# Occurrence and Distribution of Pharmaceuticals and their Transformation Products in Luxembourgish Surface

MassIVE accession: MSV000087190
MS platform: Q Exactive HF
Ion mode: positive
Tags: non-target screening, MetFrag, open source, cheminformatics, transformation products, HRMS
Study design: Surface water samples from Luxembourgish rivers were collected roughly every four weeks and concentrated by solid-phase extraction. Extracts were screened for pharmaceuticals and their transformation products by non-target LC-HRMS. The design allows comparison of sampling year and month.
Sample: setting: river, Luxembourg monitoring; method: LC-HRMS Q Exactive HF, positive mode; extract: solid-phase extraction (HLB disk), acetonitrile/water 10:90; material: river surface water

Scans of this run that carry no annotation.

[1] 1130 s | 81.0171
strong (>30%): 65.9937 81.0171
medium (5-30%): 63.0066 64.0144
weak (<5%): 61.0109 64.9859 79.0543

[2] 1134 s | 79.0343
strong (>30%): 61.0109 63.9979
medium (5-30%): 62.0187
weak (<5%): 62.9901

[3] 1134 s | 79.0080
strong (>30%): 61.0109 63.9979
medium (5-30%): 62.0187
weak (<5%): 62.9901

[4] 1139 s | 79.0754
strong (>30%): 61.0109 63.9979
medium (5-30%): 62.0187
weak (<5%): 62.9901

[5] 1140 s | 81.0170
strong (>30%): 65.9937 81.0172
medium (5-30%): 63.0067
weak (<5%): 61.0109 64.0145 64.9859 79.0544

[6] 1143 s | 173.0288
strong (>30%): 159.0134
medium (5-30%): 130.9820 144.9977 156.9977 173.0291
weak (<5%): 111.0442 116.9664 131.0859 145.1013 155.0705

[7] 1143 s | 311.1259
strong (>30%): 142.9388 311.1267
weak (<5%): 57.0701 62.9819 95.0856 103.0392 135.1168 153.1278 209.1904

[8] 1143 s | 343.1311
strong (>30%): 240.2325 343.1318
weak (<5%): 95.0857 142.9389 282.2796 311.1263 311.1644 311.2010 325.1793 325.2172

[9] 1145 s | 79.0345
strong (>30%): 61.0108 63.9979
medium (5-30%): 62.0186
weak (<5%): 62.9901

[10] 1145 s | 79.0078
strong (>30%): 61.0108 63.9979
medium (5-30%): 62.0186
weak (<5%): 62.9901

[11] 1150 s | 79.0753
strong (>30%): 61.0109 63.9979
medium (5-30%): 62.0187
weak (<5%): 62.9901

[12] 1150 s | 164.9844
strong (>30%): 119.0192 133.0348 137.0298
medium (5-30%): 86.9929 101.0086 104.9636 105.0035 109.1014 151.0457
weak (<5%): 123.0807

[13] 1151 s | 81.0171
strong (>30%): 65.9937 81.0172
medium (5-30%): 63.0066
weak (<5%): 61.0108 64.0144 64.9859 79.0543

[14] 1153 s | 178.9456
strong (>30%): 148.9353 178.9460
medium (5-30%): 165.0071
weak (<5%): 62.9819 95.0857 107.0857 109.1014 133.1014 137.0120 161.0962

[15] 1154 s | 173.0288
strong (>30%): 159.0134
medium (5-30%): 116.9664 130.9821 144.9977 156.9978 173.0291
weak (<5%): 111.0442 131.0859 145.1012 155.0704

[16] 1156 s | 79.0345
strong (>30%): 61.0108 63.9979
medium (5-30%): 62.0187
weak (<5%): 62.9901

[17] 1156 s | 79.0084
strong (>30%): 61.0108 63.9979
medium (5-30%): 62.0187
weak (<5%): 62.9901

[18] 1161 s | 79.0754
strong (>30%): 61.0108 63.9979
medium (5-30%): 62.0186
weak (<5%): 62.9901

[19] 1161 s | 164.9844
strong (>30%): 119.0191 133.0348 137.0297
medium (5-30%): 86.9929 101.0085 104.9635 105.0034 151.0454
weak (<5%): 95.0494 150.9691

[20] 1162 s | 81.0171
strong (>30%): 65.9937 81.0172
medium (5-30%): 63.0067 64.0145
weak (<5%): 61.0109 64.9859 79.0544

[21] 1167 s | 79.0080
strong (>30%): 61.0108 63.9978
medium (5-30%): 62.0186
weak (<5%): 62.9901

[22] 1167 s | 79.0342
strong (>30%): 61.0108 63.9979
medium (5-30%): 62.0186
weak (<5%): 62.9901

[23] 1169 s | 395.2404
strong (>30%): 395.2409
medium (5-30%): 185.0424 187.0580
weak (<5%): 62.9820 122.9247 178.9459 185.0784 211.7614 299.2299 319.2242

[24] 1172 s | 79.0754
strong (>30%): 61.0108 63.9979
medium (5-30%): 62.0187
weak (<5%): 62.9901

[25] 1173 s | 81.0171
strong (>30%): 65.9937 81.0172
medium (5-30%): 63.0067
weak (<5%): 61.0109 64.0145 64.9859 79.0543

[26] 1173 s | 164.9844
strong (>30%): 119.0192 133.0348
medium (5-30%): 86.9928 101.0086 104.9636 105.0035 137.0298 151.0455
weak (<5%): 109.1016 123.0140

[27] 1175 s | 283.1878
strong (>30%): 283.1882
medium (5-30%): 114.9616 223.0759 223.1486 251.1812
weak (<5%): 81.0702 89.0598 95.0856 109.1014 181.1012

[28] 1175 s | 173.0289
strong (>30%): 159.0134
medium (5-30%): 116.9663 130.9820 144.9976 156.9977 173.0291
weak (<5%): 101.0600 111.0442 145.1015 155.0705

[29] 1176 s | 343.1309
strong (>30%): 343.1317
medium (5-30%): 240.2327
weak (<5%): 62.9820 142.9389 194.9202 281.9667 311.1273 311.1636 320.3326 325.2157

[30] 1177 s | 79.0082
strong (>30%): 61.0108 63.9979
medium (5-30%): 62.0187
weak (<5%): 62.9901

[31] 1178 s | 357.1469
strong (>30%): 357.1476
weak (<5%): 62.9819 142.9388 210.1017 321.2578 339.1935

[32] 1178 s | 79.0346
strong (>30%): 61.0109 63.9979
medium (5-30%): 62.0187
weak (<5%): 62.9901

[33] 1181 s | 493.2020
strong (>30%): 357.1473
medium (5-30%): 89.0600 357.1228 357.1720 365.1930 413.3250 425.2155
weak (<5%): 62.9820 133.0864 309.1339

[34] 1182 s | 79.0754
strong (>30%): 61.0108 63.9979
medium (5-30%): 62.0186
weak (<5%): 62.9901

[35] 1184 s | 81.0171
strong (>30%): 65.9937 81.0172
medium (5-30%): 63.0067 64.0145
weak (<5%): 61.0109 64.9859 79.0543

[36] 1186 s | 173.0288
strong (>30%): 159.0134
medium (5-30%): 116.9664 130.9821 144.9977 173.0292
weak (<5%): 111.0443 131.0857 154.9819 155.0706 156.9978

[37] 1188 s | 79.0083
strong (>30%): 61.0108 63.9979
medium (5-30%): 62.0187
weak (<5%): 62.9901

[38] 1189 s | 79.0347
strong (>30%): 61.0108 63.9979
medium (5-30%): 62.0186
weak (<5%): 62.9901

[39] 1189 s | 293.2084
strong (>30%): 293.2092
medium (5-30%): 261.1118
weak (<5%): 50.9579 62.9580 91.0990 105.9286 109.1012 122.9756 123.0243

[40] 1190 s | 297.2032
strong (>30%): 297.2041
medium (5-30%): 57.0701 80.9481 81.0700 90.9769 95.0861 112.9649 161.0189
weak (<5%): 135.8377 180.8432

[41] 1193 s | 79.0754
strong (>30%): 61.0109 63.9979
medium (5-30%): 62.0187
weak (<5%): 62.9901

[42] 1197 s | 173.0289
strong (>30%): 159.0134
medium (5-30%): 116.9663 130.9821 144.9977 156.9978 173.0291
weak (<5%): 111.0443 141.0028 154.9822 155.0702

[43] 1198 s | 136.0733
strong (>30%): 136.0760
medium (5-30%): 123.0923

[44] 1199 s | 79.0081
strong (>30%): 61.0108 63.9979
medium (5-30%): 62.0187
weak (<5%): 62.9901

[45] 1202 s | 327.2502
strong (>30%): 327.2506
weak (<5%): 62.9819 89.0597 178.9459

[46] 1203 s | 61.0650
strong (>30%): 61.0651
medium (5-30%): 61.0109 61.0399
weak (<5%): 61.0873

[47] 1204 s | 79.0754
strong (>30%): 61.0109 63.9979
medium (5-30%): 62.0187
weak (<5%): 62.9901

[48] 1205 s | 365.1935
strong (>30%): 365.1907
medium (5-30%): 90.9769 126.0528 178.9460 185.0423 195.9652 203.0530 307.2722 309.1312 333.2036

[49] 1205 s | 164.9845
strong (>30%): 119.0192 133.0348 137.0298
medium (5-30%): 101.0086 104.9635 105.0035 151.0455
weak (<5%): 68.9823 86.9929 123.0141

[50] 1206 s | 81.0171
strong (>30%): 65.9937 81.0172
medium (5-30%): 63.0067 64.0145
weak (<5%): 61.0109 64.9859 79.0543

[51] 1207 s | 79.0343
strong (>30%): 61.0109 63.9979
medium (5-30%): 62.0187
weak (<5%): 62.9901

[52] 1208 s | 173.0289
strong (>30%): 159.0134
medium (5-30%): 116.9664 130.9820 144.9977 156.9977 173.0292
weak (<5%): 111.0443 141.0027 155.0706 171.0135

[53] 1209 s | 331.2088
strong (>30%): 331.2086
weak (<5%): 62.9818 194.9200

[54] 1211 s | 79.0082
strong (>30%): 61.0109 63.9979
medium (5-30%): 62.0187
weak (<5%): 62.9901

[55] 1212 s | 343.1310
strong (>30%): 343.1318
medium (5-30%): 240.2323
weak (<5%): 62.9819 95.0860 131.0430 177.9290 194.9196 206.9373 222.2684 271.1519

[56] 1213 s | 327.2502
strong (>30%): 327.2506
weak (<5%): 62.9819 89.0598 95.0855 178.9459

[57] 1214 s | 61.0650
strong (>30%): 61.0650
medium (5-30%): 61.0109 61.0399
weak (<5%): 61.0873

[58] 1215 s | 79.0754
strong (>30%): 61.0108 63.9979
medium (5-30%): 62.0187
weak (<5%): 62.9901

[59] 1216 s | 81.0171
strong (>30%): 65.9937 81.0172
medium (5-30%): 63.0066 64.0145
weak (<5%): 54.0422 61.0109 64.9859 79.0543

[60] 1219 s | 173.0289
strong (>30%): 159.0134
medium (5-30%): 116.9663 130.9821 144.9978 156.9978 173.0292
weak (<5%): 111.0444 141.0029 154.9823 155.0705

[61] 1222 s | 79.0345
strong (>30%): 61.0109 63.9979
medium (5-30%): 62.0187
weak (<5%): 62.9901

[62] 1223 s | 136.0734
strong (>30%): 136.0756
medium (5-30%): 89.8980

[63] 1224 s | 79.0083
strong (>30%): 61.0109 63.9979
medium (5-30%): 62.0187
weak (<5%): 62.9901

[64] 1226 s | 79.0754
strong (>30%): 61.0108 63.9979
medium (5-30%): 62.0187
weak (<5%): 62.9901

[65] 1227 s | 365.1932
strong (>30%): 203.0530 365.1917
medium (5-30%): 62.9820 126.0526 185.0420 252.8736 262.2145 307.2724 309.1318 322.7595

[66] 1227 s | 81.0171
strong (>30%): 65.9937 81.0172
medium (5-30%): 63.0067 64.0145
weak (<5%): 61.0109 64.9859 79.0544

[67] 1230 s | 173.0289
strong (>30%): 159.0134
medium (5-30%): 130.9821 144.9977 156.9978 173.0291
weak (<5%): 111.0444 116.9664 141.0027 154.9823 155.0706

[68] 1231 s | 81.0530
strong (>30%): 65.9937 81.0529
medium (5-30%): 63.0067 64.0145
weak (<5%): 61.0109 64.9859 79.0543

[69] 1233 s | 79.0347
strong (>30%): 61.0108 63.9979
medium (5-30%): 62.0187
weak (<5%): 62.9901

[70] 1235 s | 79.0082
strong (>30%): 61.0109 63.9979
medium (5-30%): 62.0187
weak (<5%): 62.9901

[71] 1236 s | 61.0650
strong (>30%): 61.0650
medium (5-30%): 61.0109 61.0399 61.0844

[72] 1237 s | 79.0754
strong (>30%): 61.0109 63.9979
medium (5-30%): 62.0187
weak (<5%): 62.9901

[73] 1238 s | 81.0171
strong (>30%): 65.9937 81.0172
medium (5-30%): 63.0067 64.0145
weak (<5%): 61.0109 64.9859 79.0543

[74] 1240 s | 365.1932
strong (>30%): 365.1937
medium (5-30%): 102.9146 126.0527 175.8049 185.0420 203.0531 262.2147 283.7931 307.2720 309.1299

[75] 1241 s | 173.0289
strong (>30%): 159.0134
medium (5-30%): 130.9820 144.9976 156.9977 173.0291
weak (<5%): 111.0442 116.9663 154.9821 155.0704

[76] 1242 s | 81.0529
strong (>30%): 65.9937 81.0529
medium (5-30%): 63.0067
weak (<5%): 54.0423 61.0108 64.0145 64.9859 79.0543

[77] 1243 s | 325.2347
strong (>30%): 325.2349
medium (5-30%): 86.0965 142.9388 189.0498
weak (<5%): 50.0201

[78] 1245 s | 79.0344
strong (>30%): 61.0108 63.9979
medium (5-30%): 62.0187
weak (<5%): 62.9901

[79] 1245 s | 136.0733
strong (>30%): 136.0757
medium (5-30%): 54.9428 89.8666 115.8549 133.0034

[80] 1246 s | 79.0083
strong (>30%): 61.0109 63.9979
medium (5-30%): 62.0187
weak (<5%): 62.9901

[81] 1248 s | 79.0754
strong (>30%): 61.0109 63.9979
medium (5-30%): 62.0187
weak (<5%): 62.9901

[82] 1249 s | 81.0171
strong (>30%): 65.9937 81.0172
medium (5-30%): 63.0067 64.0145
weak (<5%): 61.0109 64.9859 79.0544

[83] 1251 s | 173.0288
strong (>30%): 159.0134
medium (5-30%): 116.9663 130.9820 144.9977 156.9978 173.0291
weak (<5%): 111.0443 141.0027 155.0704 171.0132

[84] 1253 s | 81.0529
strong (>30%): 65.9937 81.0529
medium (5-30%): 63.0067 64.0145
weak (<5%): 54.0423 61.0108 64.9859 79.0543

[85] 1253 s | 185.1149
strong (>30%): 185.1152
medium (5-30%): 129.0185 139.0426 143.0863 157.1016
weak (<5%): 54.9176 81.9878 129.0700 138.9993 179.0098

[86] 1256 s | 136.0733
strong (>30%): 136.0759
medium (5-30%): 84.0872 123.0603

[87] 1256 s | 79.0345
strong (>30%): 61.0108 63.9979
medium (5-30%): 62.0187
weak (<5%): 62.9901

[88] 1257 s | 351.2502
strong (>30%): 143.0318 351.2509
medium (5-30%): 151.0153 194.9200 208.8712 223.1587 275.1646 283.0916 294.7365 322.9157

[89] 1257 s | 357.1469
strong (>30%): 357.1478
weak (<5%): 62.9820 81.9626 125.0264 127.0959 171.0655

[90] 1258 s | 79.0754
strong (>30%): 61.0109 63.9979
medium (5-30%): 62.0187
weak (<5%): 62.9901

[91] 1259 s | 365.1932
strong (>30%): 203.0524 365.1941
medium (5-30%): 62.9820 126.0528 143.0788 185.0425 204.9773 262.2141 307.2719 309.1312

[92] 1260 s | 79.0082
strong (>30%): 61.0108 63.9979
medium (5-30%): 62.0187
weak (<5%): 62.9901

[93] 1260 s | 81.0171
strong (>30%): 65.9937 81.0172
medium (5-30%): 63.0067 64.0145
weak (<5%): 54.0422 61.0109 64.9859 79.0544

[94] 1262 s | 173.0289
strong (>30%): 159.0134
medium (5-30%): 116.9663 130.9820 144.9977 156.9977 173.0291
weak (<5%): 111.0443 126.9870 141.0029 155.0708

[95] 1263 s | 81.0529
strong (>30%): 65.9937 81.0529
medium (5-30%): 63.0067
weak (<5%): 54.0423 61.0109 64.0145 64.9859 79.0543

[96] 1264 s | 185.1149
strong (>30%): 185.1152
medium (5-30%): 139.0423 143.0859 157.1014
weak (<5%): 90.0270 129.0187

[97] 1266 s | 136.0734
strong (>30%): 136.0758
medium (5-30%): 66.9847

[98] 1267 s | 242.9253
strong (>30%): 106.9508
medium (5-30%): 55.9726 62.9819 105.0335 180.0633 215.1072

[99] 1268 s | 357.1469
strong (>30%): 357.1477
weak (<5%): 57.0316 138.9244

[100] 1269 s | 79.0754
strong (>30%): 61.0108 63.9979
medium (5-30%): 62.0187
weak (<5%): 62.9901

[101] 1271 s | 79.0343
strong (>30%): 61.0109 63.9979
medium (5-30%): 62.0187
weak (<5%): 62.9901

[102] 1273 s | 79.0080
strong (>30%): 61.0108 63.9979
medium (5-30%): 62.0187
weak (<5%): 62.9901

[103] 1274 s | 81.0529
strong (>30%): 65.9937 81.0530
medium (5-30%): 63.0067
weak (<5%): 53.0389 54.0423 61.0109 64.0145 64.9859 79.0544

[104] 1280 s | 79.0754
strong (>30%): 61.0108 63.9979
medium (5-30%): 62.0187
weak (<5%): 62.9901

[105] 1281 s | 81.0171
strong (>30%): 65.9937 81.0172
medium (5-30%): 63.0067 64.0145
weak (<5%): 54.0423 61.0109 64.9859 79.0543

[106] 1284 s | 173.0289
strong (>30%): 159.0133
medium (5-30%): 116.9663 130.9819 144.9976 156.9977 173.0291
weak (<5%): 111.0442 141.0025 154.9822 155.0705

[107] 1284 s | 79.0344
strong (>30%): 61.0108 63.9979
medium (5-30%): 62.0186
weak (<5%): 62.9901

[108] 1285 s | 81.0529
strong (>30%): 65.9937 81.0529
medium (5-30%): 63.0066
weak (<5%): 54.0423 61.0108 64.0145 64.9858 79.0543

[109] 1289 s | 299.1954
strong (>30%): 299.1964
weak (<5%): 62.9818 82.0839 213.2698 243.9512 255.1336

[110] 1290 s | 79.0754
strong (>30%): 61.0109 63.9979
medium (5-30%): 62.0187
weak (<5%): 62.9901

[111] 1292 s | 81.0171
strong (>30%): 65.9937 81.0172
medium (5-30%): 63.0067 64.0145
weak (<5%): 53.0389 54.0423 61.0110 64.9859 79.0543

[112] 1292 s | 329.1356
strong (>30%): 329.1368
medium (5-30%): 118.9719 120.9874 129.0180 194.9193 207.9517 297.0451
weak (<5%): 62.9819 207.9423 318.2776

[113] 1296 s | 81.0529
strong (>30%): 65.9937 81.0530
medium (5-30%): 63.0067
weak (<5%): 53.0389 54.0423 61.0109 64.0145 64.9859 79.0544

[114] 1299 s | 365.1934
strong (>30%): 203.0527 365.1934
medium (5-30%): 90.9768 126.0526 148.9176 185.0421 229.0811 249.0048 265.0158 307.2722

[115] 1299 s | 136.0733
strong (>30%): 136.0759
medium (5-30%): 51.9504 66.9997 80.0483 86.9107 94.1239

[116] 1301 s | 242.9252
strong (>30%): 106.9508
medium (5-30%): 62.9817 95.0859 131.0663 180.0631

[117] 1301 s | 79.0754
strong (>30%): 61.0108 63.9979
medium (5-30%): 62.0187
weak (<5%): 62.9901

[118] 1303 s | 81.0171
strong (>30%): 65.9937 81.0172
medium (5-30%): 63.0067
weak (<5%): 53.0389 54.0422 61.0109 64.0145 64.9859 79.0544
